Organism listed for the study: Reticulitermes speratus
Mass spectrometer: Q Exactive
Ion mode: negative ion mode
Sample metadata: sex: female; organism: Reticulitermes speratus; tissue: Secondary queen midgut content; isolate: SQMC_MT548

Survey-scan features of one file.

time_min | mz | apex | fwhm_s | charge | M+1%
33.97 | 257.9931 | 1.9e4 | 30 | - | -
33.97 | 432.8194 | 1.8e4 | 19 | - | -
33.97 | 343.1243 | 1.5e4 | 15 | - | -
33.97 | 265.8506 | 1.3e4 | 69 | - | -
34.01 | 960.4563 | 3.6e4 | 9 | - | -
34.01 | 348.8586 | 2.9e4 | 17 | - | -
34.01 | 976.4322 | 2.8e4 | 13 | - | -
34.01 | 412.8641 | 2.8e4 | 30 | - | -
34.01 | 902.4983 | 2.7e4 | 10 | - | -
34.01 | 854.5052 | 2.5e4 | 25 | - | -
34.01 | 252.9159 | 2.0e4 | 15 | - | -
34.01 | 407.8611 | 2.0e4 | 81 | - | -
34.01 | 777.6021 | 1.9e4 | 13 | - | -
34.01 | 315.9646 | 1.9e4 | 15 | - | -
34.01 | 279.8567 | 1.8e4 | 50 | - | -
34.01 | 501.8576 | 1.3e4 | 43 | - | -
34.01 | 229.9367 | 1.3e4 | 40 | - | -
34.05 | 570.4645 | 4.0e4 | 8 | - | -
34.05 | 882.4439 | 2.9e4 | 11 | - | -
34.05 | 843.5837 | 2.6e4 | 15 | - | -
34.05 | 253.9602 | 1.9e4 | 25 | - | -
34.05 | 291.8831 | 1.6e4 | 38 | - | -
34.11 | 344.8769 | 2.3e4 | 33 | - | -
34.11 | 324.9423 | 1.9e4 | 79 | - | -
34.11 | 496.1560 | 1.3e4 | 18 | - | -
34.15 | 755.5317 | 3.9e4 | 18 | 1 | 57
34.15 | 724.5281 | 2.8e4 | 8 | - | -
34.15 | 494.8263 | 2.5e4 | 233 | - | -
34.15 | 771.5044 | 2.4e4 | 23 | - | -
34.15 | 774.5278 | 1.7e4 | 37 | - | -
34.15 | 259.9335 | 1.4e4 | 35 | - | -
34.18 | 440.8870 | 3.0e4 | 58 | - | -
34.18 | 516.8167 | 1.9e4 | 45 | - | -
34.22 | 737.5205 | 1.7e4 | 27 | - | -
34.22 | 438.9171 | 1.5e4 | 27 | - | -
34.22 | 533.8058 | 1.5e4 | 22 | - | -
34.25 | 631.5149 | 2.1e4 | 12 | - | -
34.28 | 770.5778 | 2.4e4 | 21 | - | -
34.28 | 439.8873 | 2.0e4 | 35 | - | -
34.28 | 356.9216 | 1.5e4 | 50 | - | -
